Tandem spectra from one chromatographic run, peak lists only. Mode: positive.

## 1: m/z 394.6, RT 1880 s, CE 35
{368.2, 100%}

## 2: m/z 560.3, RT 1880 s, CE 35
{451.6, 100%}

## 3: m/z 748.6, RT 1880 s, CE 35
{213.4, 100%}

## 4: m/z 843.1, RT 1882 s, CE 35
{349.6, 100%} {379.7, 22%} {814.7, 63%}
{834.5, 42%}

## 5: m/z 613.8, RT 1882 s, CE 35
{272.6, 57%} {473.4, 46%} {485.8, 48%}
{515.1, 81%} {523.0, 20%} {566.9, 21%}
{595.1, 100%}

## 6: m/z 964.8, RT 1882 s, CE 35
{322.3, 82%} {327.2, 100%}

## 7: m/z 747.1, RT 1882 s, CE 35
{274.1, 37%} {494.8, 77%} {602.6, 61%}
{701.1, 100%} {730.0, 69%}

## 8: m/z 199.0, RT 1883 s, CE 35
{79.8, 11%} {82.8, 10%} {95.9, 9%}
{96.9, 42%} {98.0, 9%} {100.0, 36%}
{108.1, 15%} {110.0, 14%} {114.0, 16%}
{128.0, 10%} {152.7, 10%} {157.8, 100%}
{163.0, 30%} {180.9, 45%}

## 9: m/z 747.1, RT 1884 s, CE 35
{246.7, 74%} {728.4, 100%}

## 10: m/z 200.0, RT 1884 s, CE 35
{85.7, 4%} {125.2, 5%} {130.0, 7%}
{156.3, 11%} {157.8, 9%} {158.9, 100%}

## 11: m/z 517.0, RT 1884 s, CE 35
{193.1, 48%} {332.7, 100%}

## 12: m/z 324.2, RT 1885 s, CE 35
{268.2, 100%}

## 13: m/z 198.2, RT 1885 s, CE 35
{81.1, 36%} {83.0, 100%} {85.0, 41%}
{95.0, 94%} {96.9, 97%} {99.3, 38%}
{107.1, 86%} {111.0, 56%} {120.9, 56%}
{125.6, 31%} {139.2, 76%} {160.9, 52%}
{170.2, 35%} {180.1, 64%}

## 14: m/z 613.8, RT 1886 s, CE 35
{305.3, 16%} {455.0, 84%} {501.9, 57%}
{595.2, 100%} {604.6, 40%} {613.6, 27%}

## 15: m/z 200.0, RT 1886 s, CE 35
{97.2, 8%} {98.1, 5%} {139.9, 4%}
{158.9, 100%} {182.0, 15%}

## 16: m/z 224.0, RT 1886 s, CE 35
{165.1, 8%} {178.0, 6%} {182.4, 33%}
{183.0, 100%} {197.8, 8%} {200.9, 11%}
{206.0, 6%} {207.2, 40%}

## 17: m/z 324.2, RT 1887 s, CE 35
{268.2, 100%}

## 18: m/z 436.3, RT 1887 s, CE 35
{260.7, 5%} {310.8, 6%} {390.4, 24%}
{391.2, 100%}

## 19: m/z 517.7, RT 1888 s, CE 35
{219.9, 90%} {299.5, 48%} {307.8, 31%}
{315.0, 68%} {421.2, 81%} {461.5, 100%}
{472.2, 74%} {508.3, 26%}

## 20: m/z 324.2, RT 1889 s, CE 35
{268.2, 100%}

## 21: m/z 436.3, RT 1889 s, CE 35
{391.1, 100%} {404.1, 4%} {405.0, 8%}
{418.2, 5%}

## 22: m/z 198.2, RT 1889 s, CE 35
{72.1, 22%} {78.9, 29%} {80.9, 60%}
{83.0, 39%} {93.1, 25%} {96.9, 100%}
{107.0, 19%} {121.1, 27%} {125.1, 23%}
{151.2, 21%} {153.2, 23%} {156.1, 26%}
{156.8, 27%} {179.8, 21%}

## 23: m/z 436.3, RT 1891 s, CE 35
{149.0, 34%} {260.7, 16%} {391.0, 100%}

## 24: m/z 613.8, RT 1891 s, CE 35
{593.0, 100%}

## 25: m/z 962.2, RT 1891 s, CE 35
{587.0, 48%} {962.3, 100%}

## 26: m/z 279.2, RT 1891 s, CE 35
{127.0, 13%} {144.9, 13%} {166.9, 53%}
{204.9, 100%} {221.2, 17%} {255.6, 25%}

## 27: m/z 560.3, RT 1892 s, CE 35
{445.8, 37%} {489.9, 62%} {494.9, 100%}
{511.7, 67%} {529.7, 75%} {545.8, 34%}

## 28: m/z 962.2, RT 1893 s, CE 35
{517.6, 20%} {681.8, 100%} {751.9, 82%}
{910.6, 72%}

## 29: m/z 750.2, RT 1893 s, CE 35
{525.9, 58%} {703.5, 67%} {742.2, 100%}

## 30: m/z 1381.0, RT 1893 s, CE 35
{1235.0, 100%}

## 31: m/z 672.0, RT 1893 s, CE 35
{557.7, 73%} {570.3, 100%} {612.2, 39%}
{616.5, 93%}

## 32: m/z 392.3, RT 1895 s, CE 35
{127.1, 10%} {149.0, 69%} {149.9, 8%}
{151.1, 20%} {166.9, 62%} {278.8, 100%}
{279.9, 75%} {307.5, 12%} {310.8, 21%}
{350.7, 8%} {355.9, 13%} {372.1, 24%}
{375.3, 9%} {383.0, 27%}

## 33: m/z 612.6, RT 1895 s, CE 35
{217.1, 26%} {323.3, 35%} {337.2, 66%}
{426.0, 46%} {595.4, 100%}

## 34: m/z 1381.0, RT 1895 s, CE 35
{937.4, 70%} {1241.6, 100%}

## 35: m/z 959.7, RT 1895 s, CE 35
{452.4, 46%} {560.4, 100%} {754.4, 31%}
{899.5, 43%}

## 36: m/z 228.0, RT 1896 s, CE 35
{186.9, 100%} {207.6, 7%} {209.2, 12%}
{216.6, 6%}

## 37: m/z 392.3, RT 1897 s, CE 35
{120.8, 9%} {149.0, 100%} {150.1, 24%}
{167.2, 37%} {259.6, 15%} {260.6, 29%}
{262.0, 11%} {267.3, 12%} {279.0, 42%}
{280.0, 27%} {347.4, 5%} {360.8, 6%}
{374.1, 12%}

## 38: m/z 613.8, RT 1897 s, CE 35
{469.5, 100%} {596.0, 83%}

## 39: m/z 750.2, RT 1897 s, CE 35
{305.6, 81%} {714.5, 100%}

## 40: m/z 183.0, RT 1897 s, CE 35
{138.8, 4%} {141.9, 100%}

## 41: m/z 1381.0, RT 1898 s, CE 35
{1153.8, 100%}

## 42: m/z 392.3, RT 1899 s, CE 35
{149.0, 100%} {150.0, 23%} {166.8, 32%}
{168.0, 12%} {261.6, 33%} {279.1, 11%}
{280.1, 79%} {302.8, 13%} {305.8, 10%}
{332.4, 5%} {350.6, 7%} {356.2, 5%}
{375.1, 50%} {392.7, 16%}

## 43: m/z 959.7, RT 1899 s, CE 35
{252.4, 100%}

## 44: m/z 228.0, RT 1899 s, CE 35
{90.1, 6%} {104.6, 4%} {149.2, 4%}
{182.2, 5%} {183.4, 5%} {186.9, 100%}
{209.4, 5%}

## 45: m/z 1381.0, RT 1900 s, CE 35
{804.4, 62%} {1322.8, 100%}

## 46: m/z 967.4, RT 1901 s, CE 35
{371.9, 56%} {961.0, 100%}

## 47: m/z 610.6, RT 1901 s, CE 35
{478.8, 36%} {489.8, 10%} {555.0, 15%}
{568.6, 19%} {592.8, 100%} {601.4, 39%}

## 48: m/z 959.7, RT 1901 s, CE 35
{878.1, 100%}

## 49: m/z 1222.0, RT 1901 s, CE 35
{514.1, 36%} {565.3, 9%} {655.2, 19%}
{694.7, 33%} {764.4, 13%} {767.1, 12%}
{866.4, 27%} {878.2, 25%} {891.3, 12%}
{978.3, 54%} {990.2, 38%} {1090.1, 100%}
{1107.9, 24%} {1221.9, 66%}

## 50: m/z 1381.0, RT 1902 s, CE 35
{374.8, 24%} {874.8, 100%} {1380.7, 74%}

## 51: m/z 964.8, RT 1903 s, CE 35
{908.1, 100%}

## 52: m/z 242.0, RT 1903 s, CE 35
{135.3, 22%} {200.8, 100%} {218.9, 20%}

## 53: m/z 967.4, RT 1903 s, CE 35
{489.5, 41%} {914.0, 100%}

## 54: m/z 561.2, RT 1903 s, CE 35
{328.2, 83%} {436.3, 100%} {497.2, 62%}
{544.0, 30%}

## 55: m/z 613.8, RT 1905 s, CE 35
{349.7, 27%} {567.1, 24%} {573.4, 100%}
{595.1, 84%} {596.4, 45%} {613.6, 46%}

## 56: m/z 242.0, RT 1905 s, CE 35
{125.1, 13%} {200.9, 100%} {213.9, 9%}
{224.0, 9%}

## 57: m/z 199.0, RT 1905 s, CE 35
{70.8, 15%} {83.1, 42%} {91.2, 21%}
{94.9, 22%} {96.0, 28%} {97.0, 43%}
{100.0, 24%} {111.1, 32%} {120.8, 18%}
{125.0, 19%} {128.1, 23%} {135.0, 24%}
{158.0, 66%} {181.0, 100%}

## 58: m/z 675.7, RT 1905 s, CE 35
{657.2, 100%}

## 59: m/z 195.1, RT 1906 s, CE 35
{88.9, 10%} {132.9, 18%} {138.0, 100%}
{151.2, 7%} {153.8, 10%} {177.1, 40%}

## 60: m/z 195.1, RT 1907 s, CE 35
{89.0, 4%} {133.0, 18%} {138.0, 100%}
{149.2, 8%} {151.1, 12%}

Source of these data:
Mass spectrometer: LTQ-FT (Thermo Fisher Scientific)
Sample: blank injection
Dataset: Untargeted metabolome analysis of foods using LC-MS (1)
